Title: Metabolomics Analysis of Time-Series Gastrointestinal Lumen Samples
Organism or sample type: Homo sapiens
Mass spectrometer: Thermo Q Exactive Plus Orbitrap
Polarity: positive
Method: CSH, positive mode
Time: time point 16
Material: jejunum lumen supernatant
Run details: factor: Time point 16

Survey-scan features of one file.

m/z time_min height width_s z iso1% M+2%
509.5062 5.26 2.0e5 3 - - -
687.5619 5.26 2.2e5 4 - - -
695.5023 5.26 2.0e5 4 - - -
158.0353 5.26 1.2e5 8 - - -
449.3393 5.27 2.8e5 7 1 33 -
673.5464 5.27 2.4e5 4 - - -
462.3421 5.27 1.5e5 3 - - -
435.3235 5.28 5.1e5 17 1 42 -
214.1096 5.28 2.7e5 8 - - -
640.5899 5.28 2.6e5 4 1 46 -
214.1164 5.28 1.6e5 15 - - -
427.3951 5.28 1.6e5 2 - - -
874.5589 5.29 7.1e5 5 1 65 -
196.1435 5.29 2.9e5 5 - - -
409.3846 5.29 2.5e5 4 1 40 -
942.5464 5.29 2.0e5 5 1 65 -
196.1493 5.29 1.9e5 4 - - -
768.5538 5.29 1.9e5 4 1 50 -
304.1762 5.29 1.6e5 2 - - -
198.1966 5.29 1.5e5 7 - - -
422.3281 5.29 1.4e5 21 - - -
818.6092 5.29 1.2e5 3 - - -
864.5297 5.30 2.2e5 5 1 48 -
766.5780 5.30 1.9e5 4 1 53 -
822.5438 5.30 1.4e5 3 1 33 -
196.3944 5.30 1.4e5 4 - - -
214.0358 5.30 6.4e5 7 - - -
807.0723 5.30 2.2e5 5 - - -
842.6414 5.30 1.7e5 3 - - -
214.1478 5.31 7.0e5 11 - - -
445.3694 5.31 1.7e5 6 1 27 -
547.4021 5.32 1.4e5 3 - - -
429.3743 5.33 2.3e5 5 - - -
592.4603 5.33 1.5e5 4 - - -
452.3643 5.35 2.3e5 4 - - -
796.5880 5.35 2.2e5 5 - - -
415.2742 5.36 2.1e5 6 - - -
172.2066 5.36 2.0e5 22 - - -
534.8748 5.36 1.3e5 10 - - -
430.2451 5.36 1.2e5 3 - - -
135.1021 5.36 5.6e5 5 1 8 -
430.9153 5.36 5.1e5 12 - - -
472.9039 5.37 2.2e5 19 - - -
420.8866 5.38 2.7e5 10 - - -
540.8915 5.38 2.0e5 7 - - -
608.8794 5.38 1.5e5 6 - - -
198.1965 5.38 1.4e5 7 - - -
196.1622 5.38 1.4e5 16 - - -
429.2417 5.39 4.1e5 5 - - -
320.2574 5.39 2.8e5 20 - - -
356.9108 5.39 2.7e5 13 - - -
480.3974 5.39 2.2e5 24 - - -
318.2419 5.39 2.0e5 6 - - -
494.4130 5.39 1.8e5 21 - - -
832.5870 5.39 1.6e5 5 1 59 -
805.6141 5.39 1.6e5 4 1 48 -
424.8985 5.39 1.6e5 12 - - -
598.8504 5.39 1.3e5 4 - - -
546.4882 5.39 1.2e5 2 - - -
214.1505 5.39 4.7e5 4 - - -
124.0874 5.39 1.2e5 2 - - -
396.4218 5.40 1.3e5 3 - - -
576.4992 5.40 1.2e5 5 1 30 -
180.1026 5.40 1.2e5 10 - - -
214.0326 5.41 7.1e5 7 1 9 -
216.9235 5.41 4.1e5 12 - - -
352.8991 5.41 2.5e5 11 - - -
511.4142 5.41 2.4e5 3 - - -
288.9232 5.42 5.6e5 14 - - -
554.5168 5.42 2.9e5 3 - - -
719.6060 5.42 2.2e5 6 - - -
200.1928 5.42 2.0e5 17 - - -
787.5978 5.42 1.9e5 8 - - -
488.8744 5.42 1.8e5 12 - - -
536.5061 5.42 1.7e5 3 - - -
239.2256 5.42 1.5e5 2 - - -
217.1057 5.42 1.4e5 9 - - -
346.8823 5.42 1.4e5 5 - - -
196.1195 5.42 1.2e5 10 - - -
294.9402 5.43 2.1e5 12 - - -
742.5771 5.43 2.0e5 5 1 63 -
800.6580 5.43 1.4e5 3 1 71 -
489.4320 5.43 4.7e5 5 1 38 -
782.5724 5.43 1.9e5 5 - - -
588.5011 5.43 1.4e5 2 - - -
898.0124 5.43 1.4e5 3 2 91 -
398.8992 5.43 1.3e5 11 - - -
220.0518 5.43 1.2e5 8 - - -
882.6107 5.44 8.3e5 4 1 47 19
568.4959 5.44 3.7e5 4 1 40 -
887.5658 5.44 3.6e5 3 1 42 -
158.9647 5.44 2.3e5 14 - - -
225.2101 5.44 2.3e5 10 - - -
746.6145 5.44 1.9e5 3 - - -
196.1808 5.44 1.9e5 9 - - -
747.6145 5.44 1.5e5 4 - - -
158.0352 5.44 1.4e5 4 - - -
279.2334 5.44 1.4e5 2 - - -
765.6209 5.44 1.3e5 4 1 63 -
865.5841 5.45 5.9e5 4 1 40 9
142.0043 5.45 3.7e5 20 - - -
220.9351 5.45 3.0e5 11 - - -
582.5479 5.45 2.4e5 4 1 45 -
218.9207 5.45 1.7e5 11 - - -
281.2682 5.45 1.3e5 11 - - -
140.9979 5.45 1.2e5 8 - - -
138.0919 5.45 1.1e5 6 - - -
214.1484 5.46 6.7e5 10 - - -
338.3430 5.46 4.2e5 11 1 22 -
698.5748 5.46 2.6e5 3 1 42 -
590.5168 5.46 2.6e5 5 1 35 -
416.3174 5.46 2.1e5 4 - - -
150.0273 5.46 2.1e5 24 - - -
672.5595 5.46 2.1e5 3 - - -
466.8871 5.46 1.9e5 10 - - -
278.8944 5.46 1.8e5 11 - - -
297.2914 5.46 1.6e5 25 - - -
215.1058 5.46 1.2e5 13 - - -
180.1602 5.46 1.1e5 5 - - -
237.0774 5.46 1.1e5 9 - - -
731.6092 5.47 5.6e5 4 1 53 -
140.0687 5.47 2.1e5 5 - - -
570.5475 5.47 2.0e5 5 - - -
861.3375 5.47 1.2e5 4 - - -
607.3936 5.47 4.1e5 4 1 37 -
624.4202 5.47 2.0e5 4 - - -
592.5315 5.47 1.8e5 5 1 60 -
362.9277 5.48 5.1e5 12 - - -
708.5144 5.48 2.8e5 4 1 51 -
788.5919 5.48 1.9e5 2 - - -
786.6465 5.48 1.9e5 2 - - -
416.3749 5.48 1.3e5 3 - - -
414.8702 5.48 1.2e5 3 - - -
282.2803 5.49 4.0e5 13 - - -
694.4990 5.49 2.8e5 4 - - -
890.6602 5.49 2.1e5 2 - - -
652.4515 5.49 1.9e5 4 - - -
520.4385 5.49 1.8e5 5 - - -
211.1943 5.49 1.2e5 6 - - -
445.3693 5.49 1.2e5 2 - - -
159.0272 5.50 1.6e5 11 - - -
436.3292 5.50 1.7e5 5 - - -
448.3518 5.50 1.3e5 8 - - -
214.0644 5.51 1.7e5 6 - - -
931.4917 5.51 1.6e5 3 - - -
548.4693 5.51 1.3e5 3 - - -
214.0347 5.52 7.3e5 6 - - -
350.2553 5.52 2.4e5 7 - - -
450.3592 5.52 1.7e5 6 - - -
312.2548 5.52 1.2e5 6 - - -
534.4533 5.52 1.1e5 3 - - -
423.3999 5.53 6.9e5 4 1 34 -
393.2919 5.53 4.3e5 21 - - -
343.3332 5.53 3.1e5 10 - - -
188.0548 5.53 3.1e5 26 - - -
241.1745 5.53 2.9e5 10 - - -
151.0971 5.53 2.2e5 36 - - -
359.3282 5.53 2.1e5 5 - - -
863.5034 5.54 3.0e5 7 1 60 -
298.2753 5.54 1.9e5 12 - - -
294.2440 5.54 1.7e5 11 - - -
1182.2800 5.54 1.4e5 3 - - -
145.1325 5.54 1.2e5 4 - - -
1502.0942 5.54 8.8e5 4 1 97 47
838.6570 5.54 6.4e5 4 1 56 -
852.6727 5.54 5.9e5 4 1 58 -
144.8814 5.54 3.5e5 4 - - -
183.6398 5.54 2.5e5 4 - - -
1519.1210 5.54 2.4e5 2 - - -
465.3787 5.54 2.3e5 19 - - -
441.4105 5.54 2.2e5 4 - - -
144.8850 5.54 2.1e5 4 - - -
1192.8052 5.54 1.9e5 2 - - -
183.6445 5.54 1.5e5 4 - - -
192.3922 5.54 1.5e5 3 - - -
1485.1128 5.54 1.4e5 3 1 100 -
746.6010 5.54 1.4e5 2 - - -
1569.0416 5.54 1.3e5 3 - - -
520.4740 5.55 5.9e5 3 1 28 -
1524.0774 5.55 3.9e5 3 1 85 56
192.1405 5.55 3.0e5 3 - - -
279.1601 5.55 2.9e5 28 - - -
327.2910 5.55 2.1e5 4 - - -
1546.0549 5.55 2.0e5 3 1 119 -
192.1462 5.55 1.8e5 4 - - -
315.2113 5.55 1.5e5 15 - - -
214.0747 5.56 5.3e5 69 - - -
236.1685 5.56 4.5e5 5 - - -
214.1094 5.56 3.9e5 12 - - -
481.2943 5.56 1.6e5 3 - - -
844.6897 5.56 1.6e5 2 - - -
475.4165 5.57 2.8e5 5 - - -
1533.1126 5.57 4.3e5 4 1 82 44
184.0740 5.59 6.4e5 4 - - -
1555.0938 5.59 3.4e5 4 1 94 -
1168.8320 5.59 1.5e5 3 - - -
197.1682 5.59 1.2e5 30 - - -
190.3997 5.59 7.5e5 5 - - -
804.6264 5.59 7.5e5 5 1 43 -
1222.8525 5.59 7.1e5 4 1 96 46
